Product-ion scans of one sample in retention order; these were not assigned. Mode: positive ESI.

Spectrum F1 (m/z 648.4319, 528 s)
> 103.0373/41
> 121.0629/127
> 133.0860/65
> 155.0322/55
> 184.0686/88
> 205.1052/40
> 217.1006/40
> 233.2172/41
> 234.1949/49
> 257.9283/51
> 277.2159/40
> 278.2221/46
> 279.0502/45
> 335.1953/63
> 362.8950/56
> 411.8382/44
> 483.7990/42
> 540.1395/49
> 544.8996/47
> 619.5590/47
> 631.3878/41
> 648.4333/999

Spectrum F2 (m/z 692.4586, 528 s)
> 89.0612/166
> 119.0496/218
> 121.0664/170
> 138.9991/170
> 165.0915/161
> 184.0768/170
> 205.1100/156
> 217.1392/156
> 229.1024/151
> 254.8800/180
> 277.2267/227
> 303.8948/161
> 331.2550/180
> 347.1949/241
> 376.7192/151
> 386.2537/204
> 463.6963/175
> 594.1998/189
> 613.5413/156
> 675.3763/151
> 676.4247/204
> 692.4637/999

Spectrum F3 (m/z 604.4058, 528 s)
> 77.0214/145
> 83.0864/155
> 85.0704/244
> 89.0581/188
> 121.0584/178
> 133.0857/150
> 227.9907/150
> 243.0813/155
> 265.1706/216
> 287.1033/155
> 309.1696/145
> 362.8889/150
> 362.9761/347
> 363.8549/160
> 419.2178/202
> 478.3122/155
> 507.2885/164
> 542.6985/216
> 542.9267/160
> 554.9341/188
> 560.3787/272
> 604.4034/999

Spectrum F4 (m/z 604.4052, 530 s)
> 97.0281/63
> 119.0845/68
> 133.0854/97
> 165.0884/144
> 172.1140/75
> 174.9562/72
> 206.0885/63
> 227.0938/65
> 233.0838/63
> 277.2131/91
> 280.8724/80
> 293.1689/80
> 310.1897/65
> 328.9336/62
> 339.1682/62
> 377.0413/97
> 391.3757/67
> 414.1488/77
> 415.6736/75
> 502.7860/79
> 588.9707/79
> 604.4054/999

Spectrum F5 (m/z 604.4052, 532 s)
> 97.0620/119
> 125.0833/141
> 165.0934/163
> 191.1187/127
> 196.0286/119
> 205.1030/116
> 216.9877/166
> 243.0921/185
> 256.9176/119
> 277.2165/253
> 314.0724/138
> 321.2466/156
> 388.4673/148
> 403.2251/141
> 409.1033/123
> 485.1118/199
> 495.2964/166
> 513.1794/138
> 523.0338/123
> 544.5884/156
> 559.3846/174
> 604.4041/999

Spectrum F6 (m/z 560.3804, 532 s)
> 117.0032/115
> 117.0582/127
> 125.0039/148
> 133.0867/217
> 153.1114/109
> 163.0284/124
> 165.0920/190
> 205.0119/115
> 228.0337/115
> 233.1917/118
> 246.0718/112
> 312.0900/109
> 345.2014/139
> 398.7538/133
> 400.8816/133
> 434.0123/109
> 496.6698/172
> 515.3633/380
> 515.4084/115
> 527.1978/115
> 546.4900/109
> 560.3829/999

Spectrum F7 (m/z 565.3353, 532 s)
> 125.0237/14
> 128.9664/17
> 139.0351/17
> 156.8884/14
> 170.0533/17
> 196.9460/16
> 209.1213/14
> 214.0704/16
> 227.1000/15
> 279.9684/16
> 306.7882/15
> 315.1696/17
> 332.7997/16
> 359.0414/19
> 384.8029/15
> 413.2900/17
> 415.6927/19
> 467.0262/21
> 501.0327/14
> 516.9634/15
> 517.8101/15
> 565.3343/999

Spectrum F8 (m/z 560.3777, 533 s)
> 89.0628/183
> 139.8836/122
> 147.0812/130
> 189.1282/149
> 197.1107/153
> 259.2150/164
> 290.0712/175
> 295.9054/130
> 315.1800/130
> 317.0159/130
> 322.2504/153
> 339.2341/126
> 357.7701/156
> 380.2793/187
> 386.2474/153
> 387.0686/206
> 403.2273/179
> 434.8609/126
> 478.7506/206
> 512.6676/153
> 516.3845/153
> 560.3851/999

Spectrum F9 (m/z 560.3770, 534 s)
> 89.0598/165
> 96.0793/150
> 148.0822/208
> 195.0957/268
> 233.1856/189
> 242.1124/150
> 249.1419/150
> 271.0400/145
> 277.1670/145
> 277.2126/185
> 324.1084/161
> 353.1196/150
> 391.9913/157
> 400.9185/145
> 403.2386/330
> 422.7734/169
> 441.1676/157
> 444.4794/205
> 493.7244/185
> 515.3596/307
> 537.0261/145
> 560.3799/999

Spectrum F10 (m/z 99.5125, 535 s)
> 79.0016/158
> 85.0230/113
> 87.0050/166
> 88.0038/771
> 89.0027/215
> 96.0066/126
> 97.0093/999
> 97.0331/140
> 97.9521/59
> 98.0066/295

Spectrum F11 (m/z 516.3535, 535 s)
> 117.0548/294
> 133.0901/333
> 196.9886/325
> 199.0593/271
> 209.1223/395
> 210.9237/256
> 223.0983/263
> 236.9906/294
> 246.0780/271
> 268.9068/318
> 271.1266/263
> 272.1726/333
> 277.2229/643
> 298.7928/263
> 367.2678/279
> 368.8834/294
> 406.2048/294
> 409.1809/333
> 414.3733/279
> 471.3387/720
> 493.2376/263
> 516.3514/999

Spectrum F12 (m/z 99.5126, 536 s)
> 78.9971/222
> 80.0071/76
> 84.0003/70
> 85.0210/80
> 87.0056/252
> 88.0029/199
> 89.0044/129
> 93.9544/88
> 94.0292/68
> 97.0104/999
> 98.0094/49

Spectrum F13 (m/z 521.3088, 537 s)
> 80.9471/50
> 83.0201/85
> 134.9694/56
> 145.1006/62
> 256.0233/58
> 266.9316/66
> 267.9554/101
> 287.0022/70
> 322.0172/51
> 353.0069/75
> 358.7347/53
> 361.2589/51
> 362.7127/69
> 402.0852/53
> 413.3022/62
> 415.8092/59
> 482.0697/58
> 498.4990/58
> 507.4901/106
> 512.0121/54
> 519.3290/64
> 521.3110/999

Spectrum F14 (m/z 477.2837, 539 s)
> 80.9484/113
> 127.0087/45
> 130.8992/55
> 138.9850/52
> 151.0749/55
> 154.0692/62
> 174.8548/47
> 179.9793/50
> 207.0636/51
> 216.0326/47
> 231.1032/48
> 244.0887/54
> 292.7611/45
> 311.1537/64
> 366.8893/45
> 380.7755/52
> 402.7455/52
> 424.7433/57
> 430.2088/45
> 474.3395/60
> 475.7475/48
> 477.2825/999

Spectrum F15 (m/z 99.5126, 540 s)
> 78.9992/184
> 87.0022/88
> 88.0035/811
> 89.0023/261
> 95.0597/82
> 96.0068/78
> 97.0099/999
> 98.0076/133

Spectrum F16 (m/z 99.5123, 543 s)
> 78.9969/111
> 85.0128/85
> 87.0029/116
> 88.0053/657
> 89.0003/80
> 93.0023/85
> 94.0037/78
> 96.0106/113
> 97.0097/999
> 98.0078/376

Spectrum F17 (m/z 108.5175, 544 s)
> 77.9989/269
> 81.9478/178
> 85.0081/208
> 85.9982/72
> 87.0048/999
> 88.0031/280
> 96.9960/216
> 97.0100/204
> 98.0137/261
> 100.0127/121
> 106.0183/428
> 107.0172/129

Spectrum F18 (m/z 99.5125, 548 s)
> 78.9994/77
> 79.0199/87
> 79.9940/62
> 87.0037/328
> 88.0045/729
> 88.0244/154
> 89.0022/96
> 89.9519/43
> 90.0060/54
> 93.0029/116
> 94.0294/127
> 96.0110/287
> 97.0097/999
> 98.0060/285

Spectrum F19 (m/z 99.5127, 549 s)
> 76.9337/34
> 78.9988/114
> 83.9977/47
> 87.0032/175
> 88.0053/592
> 89.0025/141
> 96.0086/130
> 96.9868/53
> 97.0092/999
> 97.0297/38
> 98.0114/221

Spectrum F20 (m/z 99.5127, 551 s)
> 76.0172/90
> 78.9988/328
> 79.9986/123
> 87.0039/458
> 88.0052/423
> 89.0042/197
> 90.0103/100
> 97.0103/999
> 98.0061/94

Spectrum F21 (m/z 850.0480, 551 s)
> 175.9883/49
> 184.0722/123
> 197.0099/55
> 202.7986/51
> 234.9640/49
> 236.9655/62
> 245.9383/58
> 246.9283/102
> 339.9456/60
> 427.2022/50
> 451.9535/51
> 471.9648/49
> 543.8669/48
> 563.9634/100
> 575.7637/48
> 655.9824/80
> 659.1339/48
> 808.0034/999
> 808.9976/281
> 846.6426/53
> 848.4462/50
> 850.0549/159

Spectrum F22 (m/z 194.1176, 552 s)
> 82.9444/129
> 84.9403/69
> 84.9595/98
> 128.9856/98
> 138.0648/138
> 151.9905/52
> 159.1060/135
> 172.9820/121
> 176.9507/95
> 178.9921/149
> 194.1194/999

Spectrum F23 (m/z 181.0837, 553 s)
> 96.9719/196
> 105.0690/171
> 113.9684/94
> 121.9707/115
> 123.0767/359
> 123.1194/137
> 125.9688/115
> 137.9662/256
> 140.9499/418
> 141.9177/55
> 141.9479/158
> 153.0669/184
> 155.9737/141
> 156.0165/162
> 156.1395/222
> 156.9872/184
> 159.9484/107
> 159.9810/184
> 176.9670/124
> 181.0836/999

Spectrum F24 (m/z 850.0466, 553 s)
> 83.0859/47
> 104.1076/47
> 164.9579/45
> 167.0651/45
> 167.9377/79
> 175.9867/68
> 184.0734/114
> 185.0780/79
> 221.9467/58
> 227.9190/72
> 246.9159/69
> 299.9240/91
> 320.9221/50
> 359.9455/49
> 411.9265/48
> 451.9479/53
> 493.0706/48
> 523.9424/50
> 675.9735/120
> 807.9951/999
> 808.9917/186
> 850.0554/228

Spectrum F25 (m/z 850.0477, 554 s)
> 141.0956/36
> 175.9935/32
> 184.0724/176
> 225.1377/31
> 238.9722/39
> 247.9324/55
> 251.0784/36
> 278.9640/36
> 319.9333/42
> 389.9597/44
> 412.9844/34
> 465.6890/29
> 587.5096/41
> 641.5186/34
> 689.1497/36
> 741.4957/30
> 755.2216/35
> 795.4667/30
> 807.2894/31
> 807.7007/40
> 807.9973/999
> 809.0004/130

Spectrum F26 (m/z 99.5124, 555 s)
> 79.0258/55
> 79.9966/53
> 82.9953/76
> 84.9453/64
> 87.0040/281
> 88.0045/625
> 89.0037/184
> 96.0106/65
> 97.0100/999
> 97.1231/53
> 98.0071/369

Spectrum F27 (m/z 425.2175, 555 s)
> 87.0429/123
> 132.9880/86
> 143.9647/100
> 166.0581/126
> 209.0627/131
> 218.9469/160
> 225.9959/94
> 233.9359/126
> 272.9160/128
> 303.0898/111
> 305.2565/97
> 309.1385/120
> 323.2282/177
> 337.2003/97
> 339.2328/126
> 358.0541/88
> 361.8092/103
> 371.7494/117
> 399.3153/103
> 399.9077/91
> 416.7719/137
> 425.2137/999

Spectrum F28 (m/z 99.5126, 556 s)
> 77.9983/71
> 86.9422/35
> 87.0038/28
> 88.0039/657
> 89.0023/190
> 93.0027/106
> 96.0100/127
> 97.0090/999
> 97.9470/22
> 97.9856/58
> 98.0057/326

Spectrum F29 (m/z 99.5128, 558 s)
> 78.0063/46
> 78.9977/98
> 79.0166/37
> 87.0049/203
> 88.0042/331
> 89.0027/168
> 93.0015/41
> 96.0102/107
> 97.0095/999
> 98.0070/266

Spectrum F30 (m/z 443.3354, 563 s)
> 118.9190/66
> 124.9847/79
> 126.0317/64
> 131.9775/75
> 136.0058/62
> 146.9938/62
> 149.1408/70
> 174.8604/72
> 181.0378/89
> 199.0239/60
> 228.8356/60
> 236.8834/64
> 327.2344/68
> 332.9414/68
> 335.2213/70
> 355.1931/75
> 372.7140/95
> 379.2199/64
> 406.7282/83
> 412.7649/75
> 426.3170/68
> 443.3320/999

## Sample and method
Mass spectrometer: maXis 4G
Sample: run type: blank
Study: Nobel twin study blood plasma
Tags: blood, serum, twins, NAFLD, Cirrhosis
Accession: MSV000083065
